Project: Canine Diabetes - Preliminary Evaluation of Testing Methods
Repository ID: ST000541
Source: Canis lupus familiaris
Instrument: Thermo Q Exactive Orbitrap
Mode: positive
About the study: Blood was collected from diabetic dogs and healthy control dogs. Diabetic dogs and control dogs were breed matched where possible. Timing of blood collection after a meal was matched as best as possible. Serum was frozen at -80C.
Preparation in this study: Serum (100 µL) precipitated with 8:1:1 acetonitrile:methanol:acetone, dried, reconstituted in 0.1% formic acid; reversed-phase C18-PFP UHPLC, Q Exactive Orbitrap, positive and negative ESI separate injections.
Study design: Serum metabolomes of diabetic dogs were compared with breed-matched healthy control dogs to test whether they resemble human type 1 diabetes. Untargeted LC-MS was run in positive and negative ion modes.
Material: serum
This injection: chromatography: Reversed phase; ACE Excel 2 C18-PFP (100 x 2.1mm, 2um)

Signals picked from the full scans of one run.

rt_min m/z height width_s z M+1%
13.95 81.5204 1.3e6 5 - -
13.95 508.3752 6.8e5 4 1 31
13.97 89.0081 6.7e5 1 - -
13.99 548.3698 4.9e5 3 1 34
14.00 89.0081 6.2e5 1 - -
14.00 91.0084 3.2e5 6 - -
14.00 92.5031 2.7e5 3 - -
14.00 430.3778 2.5e5 29 - -
14.01 89.5066 1.3e6 3 - -
14.01 98.0136 1.2e6 64 - -
14.01 89.0081 6.1e5 2 - -
14.03 429.3716 3.8e5 9 - -
14.04 81.5204 1.1e6 3 - -
14.04 92.5031 2.9e5 16 - -
14.05 89.0081 7.0e5 4 - -
14.05 130.5215 7.7e5 62 - -
14.06 303.1532 2.0e5 4 - -
14.07 532.3362 3.7e5 3 1 29
14.07 324.6667 3.3e5 4 2 33
14.09 304.1534 4.9e5 4 2 31
14.09 305.1513 1.9e5 4 - -
14.10 91.0083 3.2e5 2 - -
14.11 89.0081 6.7e5 2 - -
14.11 108.0227 1.9e5 40 - -
14.12 249.1841 5.2e5 2 1 14
14.12 366.3205 3.7e5 3 1 23
14.12 371.2760 1.9e5 2 1 23
14.13 233.1894 1.7e5 2 - -
14.13 156.9903 3.7e5 63 - -
14.13 91.0083 3.2e5 4 - -
14.14 109.0225 6.6e5 13 - -
14.15 81.5204 1.1e6 7 - -
14.15 363.2187 3.5e5 2 1 22
14.15 70.9910 2.0e5 7 - -
14.17 89.5065 1.1e6 1 - -
14.18 89.5066 1.1e6 1 - -
14.18 89.0080 6.0e5 1 - -
14.18 84.0637 5.2e5 21 - -
14.18 113.5179 4.2e5 63 - -
14.18 203.1060 3.5e5 2 - -
14.18 277.1790 1.1e6 2 1 20
14.18 322.2941 5.2e5 3 1 20
14.18 111.0378 5.1e5 3 - -
14.18 327.2495 3.5e5 3 1 21
14.18 305.2676 2.5e5 3 1 22
14.18 322.2367 2.4e5 3 1 25
14.18 161.0956 1.7e5 2 - -
14.19 89.5065 1.1e6 1 - -
14.20 372.3097 3.6e5 4 1 28
14.21 213.1842 1.8e5 4 1 21
14.21 536.3700 3.1e5 5 1 31
14.21 228.2679 2.4e5 4 - -
14.22 89.0081 6.2e5 2 - -
14.23 110.9888 2.9e5 36 - -
14.24 89.5066 1.1e6 3 - -
14.24 89.0081 7.1e5 2 - -
14.24 283.2623 1.9e5 3 1 21
14.25 70.9909 1.7e5 3 - -
14.25 181.9878 3.6e5 51 - -
14.26 284.9099 1.8e5 49 - -
14.26 482.3231 7.1e5 3 1 26
14.27 89.0081 6.5e5 1 - -
14.27 89.5066 1.0e6 2 - -
14.28 218.1533 1.1e6 2 1 17
14.28 233.1893 1.0e6 2 1 17
14.28 251.1998 4.2e5 2 1 16
14.28 261.2417 2.4e5 2 - -
14.28 283.2237 2.0e5 3 - -
14.28 81.5204 8.1e5 1 - -
14.28 89.0081 6.6e5 4 - -
14.28 219.1737 5.3e5 2 1 18
14.28 91.0084 3.8e5 17 - -
14.28 70.9910 2.0e5 7 - -
14.29 701.5570 1.9e5 53 - -
14.31 92.5031 2.8e5 4 - -
14.31 89.5066 1.1e6 2 - -
14.31 81.5204 8.1e5 4 - -
14.32 111.0379 4.5e5 3 - -
14.32 269.2467 2.7e5 3 1 17
14.33 283.2623 3.5e5 3 1 19
14.34 458.3465 1.7e5 4 - -
14.35 89.0081 6.7e5 2 - -
14.36 343.2846 4.0e5 53 - -
14.36 110.9896 2.7e5 10 - -
14.37 109.0225 5.6e5 9 - -
14.37 89.5066 9.8e5 1 - -
14.38 81.5204 7.6e5 1 - -
14.39 89.5066 9.1e5 1 - -
14.39 89.0080 5.7e5 1 - -
14.40 111.0534 2.1e5 2 - -
14.40 328.3200 1.9e5 2 - -
14.41 89.0081 5.8e5 1 - -
14.42 92.5031 2.6e5 3 - -
14.42 414.3203 2.5e5 4 1 28
14.43 332.1760 1.9e5 4 - -
14.43 309.6634 2.4e5 4 - -
14.43 184.0731 1.9e5 6 - -
14.44 311.1613 1.2e6 5 2 30
14.44 546.3517 9.1e5 4 1 27
14.44 312.1595 4.8e5 5 2 39
14.44 310.1619 3.2e5 5 - -
14.44 90.5258 6.7e5 10 - -
14.44 283.2623 4.9e5 2 1 21
14.44 302.1751 2.2e5 4 2 32
14.44 210.1272 4.6e5 2 1 19
14.45 111.5188 6.0e5 4 - -
14.45 111.0379 5.2e5 5 - -
14.46 89.5066 8.5e5 2 - -
14.46 81.5203 5.7e5 1 - -
14.46 310.6502 5.1e5 3 - -
14.47 92.5030 2.4e5 1 - -
14.47 290.1377 2.5e5 3 2 30
14.48 352.2895 2.5e5 51 - -
14.48 370.2939 2.9e5 3 1 19
14.48 92.5031 2.7e5 3 - -
14.49 375.2496 1.7e5 3 1 22
14.49 89.0081 6.1e5 7 - -
14.49 91.0083 3.1e5 2 - -
14.50 89.5066 8.4e5 1 - -
14.50 70.9910 1.9e5 12 - -
14.50 81.5204 6.2e5 3 - -
14.51 328.3199 1.6e5 3 - -
14.52 433.7631 3.0e5 19 - -
14.52 277.1790 9.1e5 2 1 17
14.52 262.1430 4.3e5 2 1 14
14.52 703.5729 5.0e5 149 1 47
14.52 163.0749 4.8e5 7 - -
14.52 729.5884 1.8e5 25 - -
14.53 398.3245 3.3e5 8 1 29
14.53 109.0225 5.3e5 3 - -
14.53 365.1346 3.6e5 6 - -
14.53 110.9900 2.6e5 9 - -
14.54 89.0081 5.6e5 4 - -
14.54 111.0507 2.8e5 53 - -
14.55 89.5066 8.6e5 2 - -
14.55 92.5031 2.6e5 3 - -
14.55 808.5818 2.0e5 18 1 55
14.55 221.1529 1.7e5 2 - -
14.56 109.0224 4.6e5 5 - -
14.57 283.2624 3.9e5 2 1 21
14.57 832.5813 3.4e5 13 1 61
14.58 89.5066 7.2e5 3 - -
14.58 91.0084 3.3e5 7 - -
14.58 343.1531 2.4e5 6 1 26
14.58 526.4289 1.7e5 7 - -
14.59 92.5030 2.1e5 1 - -
14.60 81.5204 3.0e5 3 - -
14.61 92.5032 1.9e5 2 - -
14.61 104.1068 1.0e6 8 - -
14.61 313.1591 2.0e5 7 2 46
14.61 302.1751 5.3e5 6 - -
14.61 281.6614 2.6e5 7 2 34
14.62 310.1614 1.2e6 6 2 34
14.62 332.1761 1.1e6 6 - -
14.62 111.0384 7.8e5 11 - -
14.62 814.5148 2.3e5 4 1 41
14.62 332.6724 1.3e6 6 2 39
14.62 121.0231 3.4e5 8 - -
14.62 84.0574 1.8e5 4 - -
14.62 527.3786 8.3e5 5 1 13
14.62 543.3435 1.9e5 3 - -
14.62 551.8293 1.7e5 3 - -
14.63 312.6602 3.5e5 8 - -
14.63 321.1645 6.8e5 4 2 36
14.63 524.0564 2.1e5 2 1 31
14.63 302.6769 1.9e5 6 2 40
14.63 552.3290 1.4e6 4 2 56
14.63 120.0253 8.5e5 7 - -
14.63 320.6681 5.8e5 4 - -
14.63 551.3317 3.3e5 4 - -
14.63 814.0114 2.9e5 3 1 67
14.63 524.6863 2.2e5 2 1 31
14.64 312.1589 9.5e5 8 - -
14.64 309.6626 6.5e5 7 - -
14.64 330.6750 2.1e5 5 2 47
14.64 424.3621 2.3e5 3 - -
14.64 84.0574 1.9e5 1 - -
14.67 85.0759 3.4e5 1 - -
14.67 92.5031 1.7e5 3 - -
14.67 89.5065 5.9e5 3 - -
14.67 89.0080 3.8e5 5 - -
14.67 482.4034 5.3e5 6 1 27
14.69 110.9884 2.2e5 3 - -
14.69 110.0229 2.7e5 6 - -
14.69 85.0759 2.1e5 1 - -
14.70 89.5066 7.5e5 4 - -
14.70 89.0081 5.1e5 6 - -
14.70 313.1425 3.7e5 2 1 20
14.71 205.0854 1.0e6 2 1 14
14.71 229.5823 5.2e5 2 2 26
14.71 209.0689 3.1e5 2 2 26
14.71 230.5797 2.0e5 2 2 27
14.71 275.2573 1.7e5 2 1 28
14.72 81.5204 4.2e5 5 - -
14.72 385.2915 2.1e5 2 1 34
14.73 466.3282 3.8e5 3 1 29
14.73 550.3852 6.3e5 5 1 34
14.73 380.3358 4.6e5 2 1 23
14.73 228.2316 2.8e5 3 1 13
14.73 363.3091 1.7e5 3 - -
